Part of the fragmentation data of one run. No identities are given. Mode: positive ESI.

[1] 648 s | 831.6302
101.0638 2,
114.0516 2,
267.0854 3,
285.1047 2,
341.0085 3,
356.0839 2,
583.2816 2,
683.4044 3,
773.5863 2,
787.4700 4,
828.5891 4,
829.6201 3,
829.6609 2,
831.6284 100

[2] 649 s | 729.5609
137.0667 6,
163.1002 3,
164.0045 7,
177.0570 4,
449.2000 3,
589.5097 3,
683.4359 3,
685.4008 5,
686.4428 4,
687.5312 4,
726.5595 4,
727.4894 4,
727.5546 4,
729.5659 100

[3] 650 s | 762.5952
181.9882 8,
364.1960 9,
408.2076 10,
413.3546 16,
425.3442 62,
426.3566 21,
439.3501 19,
453.3896 9,
454.3838 9,
650.4521 9,
723.4853 10,
759.6243 17,
760.6207 19,
762.5877 100

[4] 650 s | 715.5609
109.1006 8,
137.0626 9,
177.0563 8,
195.0000 100,
195.1256 7,
523.4183 8,
523.4701 19,
524.4695 13,
524.4938 12,
603.5037 11,
712.5336 16,
713.5155 8,
713.5727 16,
715.5606 35

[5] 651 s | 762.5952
145.0965 25,
271.0982 31,
408.1849 28,
413.3567 26,
425.3484 100,
426.3463 33,
427.3530 26,
439.2955 33,
439.3710 68,
453.3812 39,
625.5150 25,
650.4716 29,
760.5410 26,
760.6126 35

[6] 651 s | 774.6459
113.0827 9,
175.1182 12,
178.9908 7,
187.1106 7,
415.3241 6,
436.3124 6,
439.3733 100,
440.3552 23,
440.3998 12,
727.4020 6,
727.4551 7,
728.4434 11,
771.6511 11,
774.6486 29

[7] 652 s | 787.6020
124.0804 4,
205.0750 4,
231.0833 3,
281.1220 3,
297.1425 5,
325.1544 3,
401.3313 3,
453.3729 9,
454.3787 4,
566.5215 4,
785.4734 6,
785.5933 8,
786.0352 4,
787.5997 100

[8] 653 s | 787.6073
124.0856 2,
132.9841 3,
221.0857 2,
234.1089 2,
249.1306 3,
327.2132 3,
407.3376 2,
439.3609 5,
453.2215 2,
453.3801 4,
487.3041 2,
785.5709 4,
786.0140 6,
787.6069 100

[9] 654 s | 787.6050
152.0410 5,
157.1227 5,
174.1263 4,
346.1982 5,
453.3709 7,
585.5205 4,
726.5848 4,
764.1063 4,
783.6906 5,
784.5814 5,
785.5247 11,
785.5698 13,
786.0340 7,
787.6077 100

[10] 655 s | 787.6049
124.1110 34,
125.0499 41,
151.0893 41,
205.0489 35,
205.0701 69,
273.1837 36,
274.1489 29,
439.3642 30,
446.2554 34,
525.4537 28,
579.3246 29,
783.5773 30,
785.5511 100,
785.6106 83

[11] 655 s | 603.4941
168.0286 8,
208.9879 8,
270.2837 11,
302.2092 13,
372.3423 14,
379.2571 6,
381.1962 10,
433.3049 8,
587.5497 8,
600.5182 21,
601.5118 7,
601.5480 7,
603.5014 100

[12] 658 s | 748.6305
175.1255 11,
411.3354 16,
413.3488 100,
414.3490 22,
415.3499 10,
425.3492 18,
439.3632 37,
440.3642 11,
523.3146 9,
633.4288 25,
634.4364 8,
745.5536 58,
746.5672 39,
748.6360 22

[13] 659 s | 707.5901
115.0866 32,
375.3119 54,
411.3304 83,
429.3347 34,
437.1947 30,
495.2562 28,
687.5521 28,
703.5477 27,
704.5399 49,
704.5810 63,
705.4453 100,
705.6060 62,
705.8363 27,
707.5800 49

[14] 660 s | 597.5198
97.0734 23,
115.0858 100,
237.2268 20,
324.2605 44,
351.3111 21,
352.2790 46,
369.3095 32,
370.3114 27,
387.3246 19,
512.5211 18,
593.5182 20,
594.5073 70,
594.5648 23,
595.5068 37

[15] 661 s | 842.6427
186.1263 4,
224.1347 4,
544.3957 3,
618.4230 5,
727.4249 4,
730.5099 4,
730.5587 4,
731.5156 7,
741.9315 3,
788.1083 3,
839.7617 4,
840.3894 3,
840.6289 11,
842.6470 100

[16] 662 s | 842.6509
177.9982 3,
250.0207 3,
276.2046 3,
471.0046 3,
478.2543 4,
618.3835 3,
723.4797 3,
728.5097 3,
729.5185 3,
730.5464 13,
731.5469 7,
822.5547 3,
840.6333 15,
842.6573 100

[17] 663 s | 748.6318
158.0909 8,
354.2961 6,
409.1890 5,
411.3298 6,
413.3474 100,
414.3492 19,
415.3525 11,
425.3512 15,
439.3676 22,
440.3687 11,
633.4297 9,
745.5547 33,
746.5544 25,
748.6380 17

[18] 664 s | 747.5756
411.3442 3,
413.3459 54,
414.3510 13,
425.3418 10,
439.3589 21,
523.3136 6,
604.5436 3,
633.4281 7,
635.4504 14,
636.4572 10,
743.5967 3,
744.5922 5,
745.5630 25,
747.5765 100

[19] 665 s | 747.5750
175.1173 3,
194.9995 6,
411.3364 4,
413.3457 30,
414.3531 8,
425.3477 8,
439.3672 13,
440.3669 4,
523.3382 4,
633.4298 3,
635.4503 20,
636.4555 7,
745.5679 11,
747.5751 100

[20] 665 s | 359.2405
169.0106 17,
185.0478 9,
186.0029 6,
199.0024 5,
231.0166 8,
233.0211 9,
293.9681 10,
313.1641 9,
355.0006 12,
357.1890 9,
359.2413 100

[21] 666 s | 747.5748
158.0965 6,
175.1188 3,
396.3209 7,
411.3371 7,
413.3486 45,
414.3490 12,
425.3458 8,
426.3575 5,
439.3661 20,
523.3265 6,
635.4490 14,
636.4441 8,
745.5568 14,
747.5746 100

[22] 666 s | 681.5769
115.0841 100,
116.0678 13,
116.0867 9,
133.0965 9,
159.0724 10,
349.2824 25,
350.2692 9,
367.2939 11,
368.2825 8,
385.3041 35,
386.3037 10,
403.3132 22,
417.3305 10,
681.5725 47

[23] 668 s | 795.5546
105.0563 12,
129.9879 9,
149.0480 10,
222.1072 9,
235.0641 8,
420.3270 10,
643.5284 8,
721.5117 19,
722.5209 9,
731.9276 7,
775.5056 7,
793.4456 7,
794.0545 7,
795.5510 100

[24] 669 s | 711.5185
115.0855 28,
135.1142 11,
177.0589 11,
266.2679 12,
323.3252 10,
411.3217 10,
412.3203 22,
589.5192 27,
611.4795 11,
643.5300 100,
644.5295 50,
645.5376 14,
708.5928 10,
709.5425 15

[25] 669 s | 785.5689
117.9658 6,
173.0648 5,
230.1956 5,
257.1814 5,
312.2856 6,
399.2611 5,
439.3686 11,
711.5444 12,
712.5320 7,
781.5670 6,
781.6183 6,
783.5214 8,
783.5850 6,
785.5618 100

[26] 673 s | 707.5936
109.0966 28,
115.0866 90,
133.0971 33,
365.3360 29,
393.3032 30,
411.3302 75,
437.2038 58,
449.2017 46,
563.4885 31,
643.5261 55,
703.5515 29,
704.5637 77,
705.4444 79,
707.5981 100

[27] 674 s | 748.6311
149.1336 9,
396.3213 20,
411.3328 16,
412.3468 9,
413.3481 100,
414.3486 20,
425.3444 18,
426.3484 11,
439.3629 38,
521.3075 8,
633.4274 14,
745.5557 38,
746.5630 34,
748.6370 25

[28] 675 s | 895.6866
113.0725 9,
195.0686 4,
217.1011 6,
229.0580 3,
274.9905 4,
289.0960 3,
338.2409 4,
355.2321 3,
357.2713 5,
443.2762 3,
841.6187 4,
893.2088 4,
893.7110 3,
895.6800 100

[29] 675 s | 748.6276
100.0755 9,
115.0873 13,
115.9637 11,
158.0891 24,
195.0039 19,
411.3453 20,
413.3472 100,
414.3477 39,
425.3438 28,
439.3664 24,
725.8336 14,
745.5552 12,
746.4772 16,
746.5361 13

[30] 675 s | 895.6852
217.1005 6,
238.1030 6,
260.0583 5,
359.1656 4,
370.2424 5,
560.3368 5,
617.5046 4,
713.5366 4,
793.9446 6,
815.7010 4,
834.6027 4,
861.6984 4,
893.3414 4,
895.6833 100

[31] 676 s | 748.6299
175.1190 21,
396.3173 8,
411.3330 10,
413.3493 100,
414.3471 15,
425.3466 27,
439.3588 9,
439.3787 10,
441.3788 8,
604.5201 8,
745.5740 12,
746.4862 10,
746.5468 16,
748.6389 24

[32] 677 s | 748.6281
158.0879 11,
195.1078 8,
208.9643 9,
248.1000 8,
396.3203 10,
411.3362 9,
413.3472 100,
414.3571 23,
425.3492 43,
426.3481 19,
439.3599 30,
711.5131 10,
745.5359 13,
746.5530 8

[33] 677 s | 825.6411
121.0850 8,
208.0749 10,
274.0677 8,
278.1210 11,
333.1086 8,
379.3934 7,
550.4980 7,
610.4745 7,
822.2513 7,
823.2231 11,
823.5552 7,
823.6200 9,
823.8987 7,
825.6432 100

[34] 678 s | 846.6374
172.9027 6,
281.0605 6,
283.2673 16,
309.2773 11,
374.2409 6,
447.2142 6,
491.2625 6,
642.9716 8,
698.4601 7,
711.5432 8,
712.5416 8,
734.5266 14,
822.5461 10,
846.6458 100

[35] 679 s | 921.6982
223.2034 3,
285.1396 4,
319.2352 4,
339.2860 5,
385.3103 4,
390.3015 4,
400.2769 3,
460.2502 5,
535.2244 4,
568.4493 5,
861.9591 3,
901.6564 4,
920.0715 4,
921.6990 100

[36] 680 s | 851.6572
225.0396 2,
236.1126 2,
289.0470 3,
445.0733 2,
521.3456 2,
563.5063 2,
669.5383 2,
682.5709 2,
712.5242 2,
753.5003 2,
842.2755 2,
848.6812 2,
849.5733 2,
851.6581 100

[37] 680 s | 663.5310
115.0845 100,
116.0693 14,
133.0951 13,
137.0686 13,
159.0744 14,
349.2835 15,
351.2976 26,
352.2874 17,
367.2963 19,
368.2808 12,
369.3108 16,
385.3073 33,
403.3148 16,
663.5251 14

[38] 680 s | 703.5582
137.0673 87,
194.9968 16,
437.2109 15,
561.4967 18,
589.4724 54,
590.4843 13,
669.9219 14,
685.5529 15,
700.4762 14,
700.5434 15,
700.5740 17,
701.4734 14,
701.5602 26,
703.5571 100

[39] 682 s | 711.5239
115.0854 18,
177.0613 25,
317.2036 19,
341.2499 18,
411.3205 17,
429.2744 21,
589.5259 24,
611.5026 19,
612.5096 21,
643.5334 21,
708.5945 25,
709.5437 22,
709.5969 22,
711.5285 100

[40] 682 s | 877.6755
123.0440 2,
268.1616 2,
334.1269 3,
372.2466 2,
462.3511 2,
486.2404 2,
499.2210 1,
684.5834 2,
725.5406 1,
739.4442 2,
743.5284 2,
873.5453 1,
874.9351 2,
877.6742 100

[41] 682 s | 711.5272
137.0696 19,
177.0691 17,
376.2968 18,
411.3266 23,
413.2735 15,
429.2612 29,
481.3011 22,
590.5234 20,
611.5107 16,
643.5315 32,
708.6093 26,
709.5826 23,
709.6101 21,
711.5339 100

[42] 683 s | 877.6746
157.1182 1,
217.1034 1,
233.1940 1,
257.9851 1,
262.1065 1,
277.1557 1,
309.2962 3,
310.2769 2,
433.3426 1,
731.3645 1,
749.5511 1,
765.5103 1,
874.5406 1,
877.6729 100

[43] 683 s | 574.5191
154.1236 12,
167.9861 7,
255.1269 13,
277.1379 18,
282.2715 17,
283.0147 10,
345.9230 8,
402.2725 13,
460.4960 8,
555.5479 10,
571.9156 9,
572.4641 11,
572.5239 9,
574.5217 100

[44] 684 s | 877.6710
197.0914 2,
214.1374 1,
275.1241 1,
448.3169 2,
487.1852 1,
541.3475 1,
641.8172 1,
694.6670 1,
710.5414 1,
834.9686 1,
847.5541 2,
874.6523 1,
874.8554 2,
877.6777 100

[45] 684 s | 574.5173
119.9569 11,
219.1015 7,
409.2164 4,
451.1465 4,
457.3195 9,
467.1659 4,
512.8965 7,
519.4919 3,
554.5876 3,
574.5224 100

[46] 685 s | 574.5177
145.1020 6,
158.9884 8,
197.0153 5,
281.9993 7,
318.2704 5,
378.1528 5,
392.2949 7,
444.4279 5,
540.0062 6,
572.2724 7,
572.4089 6,
572.5326 10,
572.6086 5,
574.5173 100

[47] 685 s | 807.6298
191.1818 3,
264.9581 4,
423.1379 3,
551.4354 6,
588.5643 3,
600.5168 3,
617.4908 3,
633.9984 3,
639.5578 4,
647.5887 6,
739.4503 12,
740.4564 8,
765.4269 4,
807.6315 100

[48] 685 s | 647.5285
115.0851 100,
116.0726 20,
137.0668 41,
159.0736 13,
333.2877 37,
350.2614 11,
351.3024 54,
352.2859 29,
369.3069 47,
387.3231 20,
391.2924 13,
397.3331 12,
533.4504 11,
647.5286 86

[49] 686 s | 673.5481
115.0839 46,
116.0853 25,
135.1031 26,
137.0671 71,
368.2758 17,
386.3282 15,
395.3189 17,
404.3224 14,
559.4573 23,
605.4938 26,
656.5412 13,
670.6069 35,
671.5596 14,
673.5410 100

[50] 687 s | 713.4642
160.0388 14,
177.0857 8,
195.0056 24,
317.2123 8,
341.3030 8,
429.2741 10,
499.3125 8,
523.4813 13,
590.5297 10,
643.5284 10,
710.5582 11,
711.4600 11,
711.5247 61,
713.4716 100

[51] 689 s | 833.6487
124.0752 2,
157.1183 2,
158.9837 2,
174.0438 2,
209.0731 3,
340.3115 2,
401.2076 2,
693.8687 2,
733.5613 2,
765.4469 2,
829.3940 2,
831.5444 2,
831.7399 4,
833.6429 100

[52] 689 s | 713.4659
107.0829 9,
137.0670 9,
147.1165 8,
177.0623 11,
195.0025 57,
317.2060 8,
429.2627 8,
523.4680 9,
590.5251 9,
643.5147 24,
643.5581 12,
644.5283 31,
711.5356 28,
713.4629 100

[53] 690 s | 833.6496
144.0981 2,
151.0416 2,
201.1592 2,
288.0581 2,
347.2566 2,
369.3108 2,
440.2809 2,
500.3116 2,
667.4566 2,
748.5422 2,
799.5574 2,
830.6686 2,
831.7112 2,
833.6479 100

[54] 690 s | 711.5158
111.1130 7,
160.0338 8,
339.2975 8,
369.3171 9,
589.4394 7,
589.5132 9,
590.5121 11,
611.4971 13,
612.5084 8,
643.5245 100,
644.5314 34,
645.5272 19,
709.4614 10,
709.6102 7

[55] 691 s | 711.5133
95.0860 5,
115.0826 8,
149.1346 5,
209.0978 6,
411.3214 8,
643.5281 100,
644.4716 5,
644.5308 24,
644.6632 6,
645.5200 8,
649.5328 5,
708.5675 6,
709.6107 7,
711.5219 9

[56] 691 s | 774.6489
158.0944 9,
206.1960 6,
234.1106 8,
426.3558 7,
439.3682 100,
439.4323 7,
440.3555 15,
453.3945 7,
630.9592 8,
727.4261 10,
772.6033 9,
772.6612 11,
772.7460 8,
774.6573 17

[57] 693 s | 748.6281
151.0607 5,
411.3330 8,
413.3502 100,
414.3510 18,
415.3572 6,
425.3465 16,
439.3700 15,
440.3631 6,
467.2631 5,
604.5464 6,
692.4948 5,
744.8369 8,
746.4751 5,
748.6286 16

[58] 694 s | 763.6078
413.3403 33,
424.4265 21,
425.3367 30,
439.3211 16,
439.3794 39,
440.3758 21,
441.3604 17,
453.3953 17,
456.3133 23,
625.5320 18,
725.9774 16,
755.0870 16,
759.6640 16,
763.6060 100

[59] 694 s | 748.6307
163.0757 8,
194.9947 8,
411.3366 14,
412.3440 10,
413.3470 100,
414.3446 13,
425.3452 36,
426.3487 14,
439.3611 45,
691.4913 10,
709.3781 18,
745.5812 8,
746.7175 9,
748.6245 32

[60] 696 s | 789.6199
109.0997 3,
157.1099 3,
221.1322 2,
234.1150 2,
274.1227 3,
316.1489 2,
347.2064 3,
351.3030 4,
422.3342 4,
439.3573 3,
440.3697 2,
453.3780 6,
787.0151 4,
789.6235 100

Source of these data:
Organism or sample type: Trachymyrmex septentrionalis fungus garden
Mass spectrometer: maXis
Latitude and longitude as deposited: 34.92 N, 79.35 W
Extract: dichloromethane-methanol 2:1
Method: reverse phase C18, ESI positive, maXis Q-TOF
Material: fungus garden
Project: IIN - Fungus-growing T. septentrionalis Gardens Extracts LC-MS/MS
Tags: Trachymyrmex septentrionalis, Fungus-growing ants
MassIVE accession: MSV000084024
